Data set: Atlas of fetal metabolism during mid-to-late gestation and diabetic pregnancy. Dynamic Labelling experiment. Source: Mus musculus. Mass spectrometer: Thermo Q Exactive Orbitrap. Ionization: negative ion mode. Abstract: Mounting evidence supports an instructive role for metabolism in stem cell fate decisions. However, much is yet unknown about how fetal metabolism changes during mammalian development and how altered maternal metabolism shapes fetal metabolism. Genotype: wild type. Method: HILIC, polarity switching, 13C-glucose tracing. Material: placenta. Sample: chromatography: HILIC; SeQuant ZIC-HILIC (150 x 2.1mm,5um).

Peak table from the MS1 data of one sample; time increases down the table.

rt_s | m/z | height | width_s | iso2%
688 | 276.9311 | 6.8e4 | 226 | -
688 | 238.8692 | 6.0e4 | 17 | -
688 | 224.9149 | 5.8e4 | 69 | -
688 | 134.9717 | 5.5e4 | 72 | -
688 | 237.8703 | 5.5e4 | 17 | -
688 | 358.8790 | 5.0e4 | 72 | -
688 | 234.8712 | 4.8e4 | 17 | -
688 | 307.9943 | 3.4e4 | 69 | -
688 | 236.8693 | 3.2e4 | 17 | -
688 | 242.8721 | 3.1e4 | 23 | -
688 | 239.8704 | 2.9e4 | 17 | -
688 | 256.8950 | 2.1e4 | 69 | -
688 | 420.8539 | 1.8e4 | 56 | -
688 | 316.8465 | 1.6e4 | 13 | -
688 | 214.9383 | 1.5e4 | 59 | -
688 | 172.9278 | 1.2e4 | 63 | -
688 | 171.9990 | 1.1e4 | 122 | -
688 | 251.9466 | 1.1e4 | 30 | -
688 | 294.8878 | 1.1e4 | 23 | -
688 | 387.9971 | 1.0e4 | 23 | -
688 | 460.8466 | 9.3e3 | 17 | -
688 | 178.0533 | 9.1e3 | 23 | -
692 | 386.0325 | 8.7e4 | 17 | -
692 | 136.9416 | 1.9e4 | 240 | -
692 | 166.0605 | 1.9e4 | 40 | -
692 | 264.9077 | 1.8e4 | 66 | -
692 | 189.0757 | 1.7e4 | 182 | -
692 | 172.9913 | 1.7e4 | 234 | -
692 | 376.8600 | 1.6e4 | 43 | -
692 | 334.8952 | 1.5e4 | 43 | -
692 | 461.1588 | 1.5e4 | 247 | -
692 | 229.0709 | 1.4e4 | 69 | -
692 | 327.9843 | 1.4e4 | 53 | -
692 | 145.0129 | 1.2e4 | 46 | -
692 | 408.9001 | 1.2e4 | 13 | -
692 | 417.9744 | 1.1e4 | 23 | -
692 | 311.9009 | 1.0e4 | 23 | -
692 | 123.0438 | 9.9e3 | 214 | -
695 | 565.9457 | 4.9e4 | 13 | -
695 | 380.8609 | 2.7e4 | 66 | -
695 | 136.9900 | 2.7e4 | 223 | -
695 | 321.0106 | 1.9e4 | 53 | -
695 | 255.8797 | 1.6e4 | 37 | -
695 | 237.9314 | 1.5e4 | 43 | -
695 | 140.9849 | 1.4e4 | 223 | -
695 | 270.8878 | 1.4e4 | 129 | -
695 | 171.0763 | 1.1e4 | 43 | -
695 | 268.9240 | 1.1e4 | 23 | -
695 | 120.9951 | 1.1e4 | 23 | -
695 | 393.9555 | 1.1e4 | 17 | -
698 | 208.9336 | 1.9e5 | 43 | -
698 | 228.9309 | 1.3e5 | 53 | -
698 | 543.9640 | 9.2e4 | 20 | -
698 | 210.9306 | 7.2e4 | 43 | -
698 | 377.9820 | 2.5e4 | 50 | -
698 | 204.0325 | 2.5e4 | 14 | -
698 | 294.9031 | 2.4e4 | 53 | -
698 | 310.8770 | 1.9e4 | 40 | -
698 | 354.8775 | 1.8e4 | 63 | -
698 | 398.8720 | 1.6e4 | 59 | -
698 | 248.0225 | 1.6e4 | 14 | -
698 | 178.9020 | 1.5e4 | 43 | -
698 | 380.9045 | 1.3e4 | 76 | -
698 | 194.9141 | 1.2e4 | 37 | -
698 | 122.0315 | 1.0e4 | 109 | -
698 | 139.9742 | 9.9e3 | 27 | -
702 | 579.0253 | 1.5e5 | 14 | -
702 | 286.9113 | 9.0e4 | 40 | -
702 | 310.9013 | 4.8e4 | 197 | -
702 | 288.9083 | 4.4e4 | 40 | -
702 | 209.9332 | 2.0e4 | 43 | -
702 | 277.9238 | 1.8e4 | 46 | -
702 | 360.8866 | 1.5e4 | 66 | -
702 | 287.9108 | 1.5e4 | 30 | -
702 | 96.9869 | 1.2e4 | 30 | -
702 | 221.9350 | 8.5e3 | 20 | -
705 | 268.9007 | 1.7e4 | 40 | -
705 | 315.8846 | 1.4e4 | 40 | -
705 | 149.0594 | 1.1e4 | 20 | -
708 | 345.1268 | 1.2e5 | 16 | -
708 | 244.1656 | 4.8e4 | 16 | -
708 | 367.1086 | 3.8e4 | 16 | -
708 | 246.9909 | 3.6e4 | 17 | -
708 | 136.8904 | 2.0e4 | 43 | -
708 | 201.0869 | 1.8e4 | 13 | -
708 | 166.0602 | 1.7e4 | 23 | -
708 | 201.0758 | 1.7e4 | 270 | -
708 | 202.0711 | 1.2e4 | 16 | -
708 | 118.0397 | 1.1e4 | 66 | -
711 | 485.1973 | 1.8e5 | 20 | -
711 | 497.0638 | 1.6e5 | 13 | -
711 | 134.8932 | 6.3e4 | 37 | -
711 | 300.0546 | 6.2e4 | 23 | -
711 | 519.0455 | 5.9e4 | 13 | -
711 | 145.1017 | 3.8e4 | 23 | -
711 | 507.1789 | 3.1e4 | 20 | -
711 | 145.0887 | 2.8e4 | 20 | -
711 | 230.0749 | 2.7e4 | 20 | -
711 | 397.0394 | 2.6e4 | 23 | -
711 | 343.0333 | 2.3e4 | 20 | -
